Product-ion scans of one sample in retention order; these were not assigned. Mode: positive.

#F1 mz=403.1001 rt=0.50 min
m/z | abundance
86.0967 | 100
70.0654 | 92
175.1182 | 67
72.0813 | 64
129.1029 | 62
84.0810 | 50
97.0287 | 48
90.0843 | 46
110.0711 | 41
226.7364 | 41
150.9585 | 40

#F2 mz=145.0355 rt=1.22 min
m/z | abundance
122.0193 | 100
121.9662 | 81
84.9599 | 63
62.9294 | 13
103.9555 | 11
72.0812 | 10
102.9704 | 10
97.0079 | 6

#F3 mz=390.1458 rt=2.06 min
m/z | abundance
390.1459 | 100
257.0907 | 63
299.1012 | 17
86.0970 | 11
121.0379 | 8
201.9799 | 7
144.9743 | 7

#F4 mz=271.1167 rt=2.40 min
m/z | abundance
271.1172 | 100
192.9113 | 14
248.0224 | 13
266.0329 | 11
84.9597 | 11
248.9000 | 9
266.9106 | 9
70.0654 | 9
262.9615 | 7
174.8999 | 6

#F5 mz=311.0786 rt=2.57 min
m/z | abundance
311.0782 | 100
72.0810 | 6
119.0861 | 6
269.9914 | 5
86.0968 | 5
278.0207 | 5
69.0701 | 5
70.0656 | 5
83.0859 | 4

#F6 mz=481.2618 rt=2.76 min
m/z | abundance
481.2613 | 100
86.0964 | 13
72.0815 | 10
337.6844 | 8
213.7754 | 8
94.9201 | 6
175.0912 | 6
145.1767 | 6

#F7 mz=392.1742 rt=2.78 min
m/z | abundance
247.1695 | 100
229.1590 | 50
293.1748 | 23
86.0965 | 21
211.1486 | 20
275.1642 | 19
248.1729 | 6
257.1530 | 5
201.1643 | 5
247.1947 | 5
322.1265 | 4
155.0864 | 4

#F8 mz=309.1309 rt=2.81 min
m/z | abundance
309.1309 | 100
84.0811 | 11
209.1287 | 8
291.1614 | 7
95.0854 | 7
110.0667 | 6
136.0765 | 6
101.0605 | 6
144.1074 | 6

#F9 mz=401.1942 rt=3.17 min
m/z | abundance
401.1932 | 100
72.0813 | 4
373.8456 | 3
384.2549 | 3
84.0807 | 3
361.1954 | 2
153.0691 | 2
128.0885 | 2
91.9094 | 2
98.1008 | 2

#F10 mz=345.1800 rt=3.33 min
m/z | abundance
345.1779 | 100
327.1680 | 96
190.0839 | 20
178.0845 | 9
328.1742 | 8
202.0844 | 5
81.0700 | 5
298.1081 | 4
129.0715 | 4
141.1827 | 4

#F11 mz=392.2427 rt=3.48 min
m/z | abundance
328.2274 | 100
251.1795 | 98
310.2167 | 91
120.0809 | 76
374.2359 | 66
356.2223 | 65
86.0967 | 59
253.1954 | 45
145.1013 | 44
233.1649 | 38
100.0395 | 38
119.0858 | 32
171.1171 | 29
314.2101 | 29
286.2165 | 28
297.1835 | 28
225.1643 | 24
268.2070 | 22

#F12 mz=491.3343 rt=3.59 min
m/z | abundance
491.3399 | 100
86.0965 | 46
213.1599 | 11
185.1652 | 10
404.4011 | 8
455.2448 | 7
176.9877 | 7
208.9560 | 6
95.1048 | 6
195.7717 | 6
156.1040 | 6
221.0773 | 6
229.1156 | 6
78.9826 | 5
278.0433 | 5
54.0130 | 5
52.0386 | 4

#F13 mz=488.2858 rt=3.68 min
m/z | abundance
196.1083 | 100
178.0978 | 27
488.2906 | 17
110.0715 | 9
184.1078 | 8
345.1440 | 7
197.1114 | 4
180.1019 | 4

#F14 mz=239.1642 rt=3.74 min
m/z | abundance
193.1590 | 100
221.1538 | 83
239.1608 | 73
97.0650 | 38
113.0599 | 38
125.0599 | 28
95.0856 | 21
183.1172 | 20
127.1118 | 19
81.0702 | 19
71.0858 | 17
161.1325 | 16
79.0546 | 11
67.0548 | 11
119.0855 | 10
99.0806 | 10
133.1009 | 10
105.0702 | 9

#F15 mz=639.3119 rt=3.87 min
m/z | abundance
345.1554 | 100
224.0663 | 95
212.0662 | 73
389.1455 | 52
514.2291 | 31
470.2385 | 12
346.1582 | 10
515.2330 | 8
225.0697 | 8
337.1503 | 8
639.3165 | 7

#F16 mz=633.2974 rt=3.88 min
m/z | abundance
383.1281 | 100
401.1382 | 47
508.2122 | 39
91.9139 | 15
633.2957 | 11
224.0622 | 8
91.9089 | 8
513.1212 | 7
254.0711 | 7
190.9762 | 6

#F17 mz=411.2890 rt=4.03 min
m/z | abundance
411.2865 | 100
157.1011 | 48
81.0702 | 30
107.0856 | 21
145.1017 | 20
95.0857 | 20
371.1838 | 20
159.1168 | 20
109.1014 | 18
199.1483 | 15
315.1941 | 15
251.1789 | 14
105.0696 | 13
93.0704 | 12
209.1331 | 9
211.1485 | 9
393.2810 | 8
133.1012 | 8

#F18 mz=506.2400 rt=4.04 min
m/z | abundance
483.2274 | 100
171.0916 | 55
465.2179 | 30
401.1996 | 18
484.2304 | 17
180.1018 | 16
419.2119 | 16
437.2227 | 10
309.1584 | 9
382.1757 | 8
215.0818 | 5
154.0652 | 5
506.2421 | 5
84.9599 | 5
369.8353 | 5
81.0701 | 4
240.0508 | 4
91.9108 | 4

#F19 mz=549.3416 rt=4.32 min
m/z | abundance
300.1829 | 100
549.3402 | 44
299.1751 | 42
301.1855 | 12
425.2681 | 9
424.2613 | 8

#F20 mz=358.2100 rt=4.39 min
m/z | abundance
261.1486 | 100
243.1381 | 82
341.1421 | 28
227.0739 | 22
262.1522 | 12
244.1415 | 11
99.0441 | 9
215.1433 | 9
199.1120 | 7
358.2067 | 5
148.0883 | 4

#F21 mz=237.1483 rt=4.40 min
m/z | abundance
237.1444 | 100
181.0859 | 43
177.1275 | 39
191.1439 | 34
219.1385 | 29
181.1016 | 28
135.0805 | 26
159.1169 | 25
221.1332 | 18
107.0860 | 11
121.0649 | 11
121.1008 | 9
173.1335 | 7
167.0705 | 7
195.1163 | 6
95.0857 | 6
222.1391 | 6
93.0698 | 5

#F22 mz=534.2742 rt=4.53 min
m/z | abundance
447.2411 | 100
511.2586 | 90
362.2326 | 78
465.2512 | 55
429.2323 | 44
411.2211 | 25
448.2439 | 23
493.2490 | 22
512.2617 | 8
344.2244 | 7
84.9600 | 7
402.4062 | 7
307.0243 | 6
133.0775 | 6
230.7461 | 6
139.0371 | 6
85.9268 | 5

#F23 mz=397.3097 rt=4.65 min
m/z | abundance
397.3152 | 100
81.0702 | 46
109.1014 | 38
159.1173 | 35
145.1011 | 34
213.1643 | 33
95.0857 | 32
357.2031 | 32
131.0859 | 32
255.2109 | 29
161.1332 | 29
379.3003 | 28
253.1949 | 28
133.1015 | 26
69.0705 | 22
121.1013 | 16
185.1327 | 14
147.1167 | 14

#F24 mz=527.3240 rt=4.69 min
m/z | abundance
342.2179 | 100
527.3273 | 47
384.2293 | 32
402.2394 | 24
388.2230 | 16
343.2226 | 14
150.0921 | 12
217.1351 | 11
328.2046 | 11
370.2142 | 10
385.2332 | 5
463.2401 | 4

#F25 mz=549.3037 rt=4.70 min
m/z | abundance
549.3110 | 100
424.2206 | 12
509.2198 | 10
257.1646 | 10
140.0680 | 9
300.1830 | 8
269.1916 | 8
213.1621 | 8
52.9027 | 6

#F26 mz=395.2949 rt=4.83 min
m/z | abundance
211.1484 | 100
395.2975 | 95
129.0698 | 51
209.1331 | 40
253.1938 | 30
81.0701 | 28
95.0855 | 28
157.1011 | 27
131.0857 | 26
109.1015 | 25
313.2156 | 24
143.0859 | 24
377.2861 | 23
169.1011 | 14
197.1329 | 13
255.2114 | 13
155.0853 | 13
119.0854 | 13

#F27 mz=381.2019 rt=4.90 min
m/z | abundance
381.2009 | 100
109.1016 | 5
280.2647 | 4
81.0706 | 4
107.0862 | 4
131.0856 | 4
69.0704 | 3
133.1013 | 3
159.1175 | 3
95.0860 | 3
145.1018 | 3
119.0857 | 3
93.0704 | 3
157.1026 | 3
135.1172 | 3
147.1177 | 2
281.2679 | 2
183.1190 | 2

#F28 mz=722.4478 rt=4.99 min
m/z | abundance
180.1020 | 100
430.2697 | 38
305.1851 | 23
168.1019 | 14
181.1056 | 7

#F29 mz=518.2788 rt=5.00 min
m/z | abundance
449.2573 | 100
467.2673 | 53
431.2478 | 46
413.2369 | 39
495.2628 | 10
450.2607 | 6
477.2543 | 6

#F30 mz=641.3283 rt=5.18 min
m/z | abundance
224.0661 | 100
337.1499 | 62
212.0660 | 34
315.1678 | 18
349.1501 | 11
338.1534 | 6
225.0696 | 5

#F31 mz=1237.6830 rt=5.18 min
m/z | abundance
315.1675 | 100
224.0660 | 92
202.0839 | 65
337.1498 | 60
148.0735 | 21
212.0657 | 21
327.1678 | 16
349.1510 | 12
641.3292 | 11
316.1710 | 4

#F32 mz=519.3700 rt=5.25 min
m/z | abundance
519.3675 | 100
501.3558 | 18
412.4488 | 2

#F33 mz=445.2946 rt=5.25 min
m/z | abundance
445.2990 | 100
149.0963 | 18
95.0856 | 17
81.0701 | 17
107.0855 | 16
109.1013 | 15
427.1942 | 13
121.1010 | 8
153.0549 | 8
147.1176 | 8
133.1013 | 8
93.0700 | 7
173.1333 | 7
159.1173 | 7
145.1012 | 7
427.2821 | 7
381.2812 | 6
161.1334 | 6

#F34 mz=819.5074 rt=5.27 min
m/z | abundance
447.2419 | 100
429.2309 | 28
448.2455 | 13
430.2368 | 4

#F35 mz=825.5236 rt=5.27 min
m/z | abundance
435.2485 | 100
413.2670 | 16
436.2515 | 12

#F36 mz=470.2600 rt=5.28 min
m/z | abundance
447.2420 | 100
429.2304 | 31
448.2446 | 14
80.9480 | 12
180.1019 | 5

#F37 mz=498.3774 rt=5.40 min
m/z | abundance
413.2663 | 100
107.9668 | 44
435.2494 | 38
414.2711 | 22
427.3199 | 22
445.3347 | 6
436.2496 | 6
245.8224 | 5
277.0391 | 5

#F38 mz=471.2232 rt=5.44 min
m/z | abundance
435.2483 | 100
80.9481 | 62
436.2522 | 14
413.2688 | 10
447.2414 | 10
465.2555 | 5
448.2474 | 5

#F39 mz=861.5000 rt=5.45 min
m/z | abundance
435.2483 | 100
80.9481 | 36
471.2238 | 36
413.2642 | 18
436.2522 | 14
471.3090 | 6
472.2226 | 5
169.1049 | 4

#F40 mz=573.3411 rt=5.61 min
m/z | abundance
202.0842 | 100
315.1687 | 51
148.0736 | 26
327.1689 | 15
146.0579 | 10
194.9512 | 8
506.5910 | 8
366.6842 | 7
188.0786 | 7
345.8537 | 7
251.0335 | 7
50.9944 | 6
77.9430 | 6
68.0237 | 5

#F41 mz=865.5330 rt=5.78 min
m/z | abundance
80.9481 | 100
473.2402 | 35
82.9450 | 19
437.2645 | 15
474.2438 | 6

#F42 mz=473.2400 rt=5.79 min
m/z | abundance
80.9481 | 100
82.9451 | 57
435.2495 | 16
437.2619 | 8
431.2446 | 4

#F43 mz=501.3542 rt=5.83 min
m/z | abundance
501.3562 | 100
459.3424 | 10
425.0940 | 3
107.0217 | 3
104.0089 | 3
55.9214 | 2

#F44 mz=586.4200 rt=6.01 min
m/z | abundance
199.1694 | 100
89.0598 | 11
200.1732 | 11

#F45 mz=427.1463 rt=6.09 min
m/z | abundance
359.1600 | 100
149.0964 | 46
360.1646 | 12
95.0857 | 4
109.1014 | 4

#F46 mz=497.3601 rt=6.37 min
m/z | abundance
497.3612 | 100
345.2416 | 16
426.3427 | 8
425.3410 | 8
207.1001 | 5
329.2476 | 4
191.1052 | 3
333.9063 | 3
401.9326 | 3
374.0798 | 3
405.0478 | 3
311.0381 | 2
84.0811 | 2

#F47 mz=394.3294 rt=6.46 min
m/z | abundance
394.3296 | 100
358.6292 | 6
138.6931 | 5
173.4501 | 5
134.3520 | 5
279.4276 | 5

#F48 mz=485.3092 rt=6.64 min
m/z | abundance
485.3060 | 100
432.2243 | 5
185.1693 | 4
84.9313 | 3
75.1040 | 3
101.8927 | 3

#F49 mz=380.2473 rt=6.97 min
m/z | abundance
339.2217 | 100
321.2102 | 62
357.2322 | 47
340.2267 | 7
91.9127 | 7
358.2336 | 6
160.0631 | 5
198.0006 | 5
171.0354 | 5
280.9048 | 5

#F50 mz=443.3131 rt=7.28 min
m/z | abundance
443.3110 | 100
90.9770 | 20
422.9899 | 5
149.0967 | 5
95.0857 | 5
163.0341 | 5
91.9104 | 5

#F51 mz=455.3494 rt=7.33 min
m/z | abundance
455.3492 | 100
355.2610 | 8
341.2406 | 4
90.8662 | 3
62.9113 | 3

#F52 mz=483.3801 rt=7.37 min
m/z | abundance
483.3844 | 100
331.2599 | 22
193.1207 | 15
313.2509 | 8
64.9780 | 5
90.9771 | 3
91.9107 | 2
305.1953 | 2
190.2426 | 2
66.9458 | 2

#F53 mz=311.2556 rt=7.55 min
m/z | abundance
311.2551 | 100
91.9134 | 8
188.8076 | 7
151.0767 | 7

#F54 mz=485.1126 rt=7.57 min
m/z | abundance
485.1131 | 100
91.9120 | 2
256.1355 | 2
151.9219 | 1

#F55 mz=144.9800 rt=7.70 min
m/z | abundance
121.9662 | 100
62.9295 | 18
103.9556 | 12
144.9822 | 6

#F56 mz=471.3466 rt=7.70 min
m/z | abundance
179.1045 | 100
471.3449 | 79
453.3334 | 44
354.2907 | 26
353.2821 | 10
397.3089 | 10
454.3406 | 8
123.0418 | 5
326.2589 | 5

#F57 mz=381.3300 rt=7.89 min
m/z | abundance
381.3302 | 100
145.0430 | 22
129.0481 | 19
363.3209 | 6
317.1632 | 6
87.0093 | 5
122.1419 | 5
75.9995 | 4

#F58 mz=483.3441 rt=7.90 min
m/z | abundance
483.3456 | 100
383.2925 | 80
419.2065 | 38
418.2036 | 24
420.2026 | 9
384.2936 | 8
372.8205 | 6
112.9632 | 5
444.1125 | 5
348.1956 | 5
354.0402 | 5
65.0267 | 5
128.0427 | 5
75.9979 | 5
94.8553 | 4

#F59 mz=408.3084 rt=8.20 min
m/z | abundance
81.0187 | 100
250.1779 | 78
94.0265 | 41
266.1725 | 22
236.1626 | 20
150.0892 | 15
164.1045 | 14
178.1208 | 12
192.1361 | 10
113.0085 | 10
136.0737 | 9
108.0422 | 8
206.1519 | 7
248.1625 | 7
251.1811 | 4

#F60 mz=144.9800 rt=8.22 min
m/z | abundance
121.9662 | 100
62.9295 | 19
103.9557 | 12
144.9823 | 6

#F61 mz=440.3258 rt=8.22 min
m/z | abundance
440.3262 | 100
158.0342 | 20
90.9767 | 7
305.2813 | 5
123.1168 | 5
423.3698 | 4
172.1084 | 3

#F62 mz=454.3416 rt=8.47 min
m/z | abundance
454.3420 | 100
172.0496 | 15
305.2811 | 11
213.0892 | 2
91.9113 | 2
295.1851 | 1
65.0948 | 1

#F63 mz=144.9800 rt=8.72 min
m/z | abundance
121.9662 | 100
62.9295 | 18
103.9556 | 13
144.9822 | 6

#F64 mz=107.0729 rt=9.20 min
m/z | abundance
107.0732 | 100
60.4246 | 6
55.4579 | 5
64.1303 | 5
60.2596 | 5

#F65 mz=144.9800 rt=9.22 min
m/z | abundance
121.9663 | 100
62.9295 | 19
103.9557 | 13
144.9823 | 6

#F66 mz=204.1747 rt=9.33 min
m/z | abundance
204.1749 | 100
113.9638 | 50
131.9743 | 17
154.9901 | 4

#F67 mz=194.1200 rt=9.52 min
m/z | abundance
194.1176 | 100
135.0441 | 64
58.0657 | 10
148.9769 | 7
149.0594 | 7
97.9118 | 4

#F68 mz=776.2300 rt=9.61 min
m/z | abundance
91.0574 | 100
355.0709 | 81
299.0613 | 76
73.0471 | 59
285.0094 | 58
359.0291 | 50
167.0555 | 40
223.0643 | 28
371.1017 | 27
225.0429 | 22
149.0446 | 15
429.0914 | 15
356.0711 | 14
281.0501 | 14
300.0641 | 7
227.0226 | 6
239.0959 | 5
415.0386 | 5

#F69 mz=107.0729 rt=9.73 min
m/z | abundance
107.0730 | 100
92.0496 | 8
74.9478 | 7
72.9286 | 6
95.1133 | 6
80.8823 | 6

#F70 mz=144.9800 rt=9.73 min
m/z | abundance
121.9662 | 100
62.9295 | 19
103.9556 | 14
144.9822 | 5

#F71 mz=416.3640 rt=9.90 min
m/z | abundance
151.0755 | 100
416.3646 | 69
191.1069 | 14
150.0676 | 10
177.0910 | 8
213.0114 | 8
152.0800 | 7
226.1903 | 7
73.0044 | 6
67.8925 | 5
53.9108 | 5

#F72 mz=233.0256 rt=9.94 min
m/z | abundance
104.0084 | 100
87.9770 | 59
147.0144 | 27
105.0038 | 11
174.1281 | 8
65.9850 | 7
66.9228 | 6

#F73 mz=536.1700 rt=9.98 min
m/z | abundance
299.0616 | 100
167.0556 | 42
91.0575 | 21
149.0450 | 21
300.0627 | 13
344.9757 | 13
73.0472 | 12
281.0518 | 11
239.0950 | 9
359.0283 | 9
195.9711 | 9
263.9568 | 8
415.0372 | 8
331.9443 | 5
283.0295 | 5
225.0435 | 4

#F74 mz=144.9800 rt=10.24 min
m/z | abundance
121.9662 | 100
62.9295 | 19
103.9556 | 13
144.9822 | 6

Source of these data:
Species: Rattus norvegicus
Instrument: Q Exactive
Preparation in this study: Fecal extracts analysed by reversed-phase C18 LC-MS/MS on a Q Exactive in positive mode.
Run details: treatment: prebiotic diet; material: feces; setting: chronic disruption of rhythms
Data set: ONR Primary - Rat - fecal
Repository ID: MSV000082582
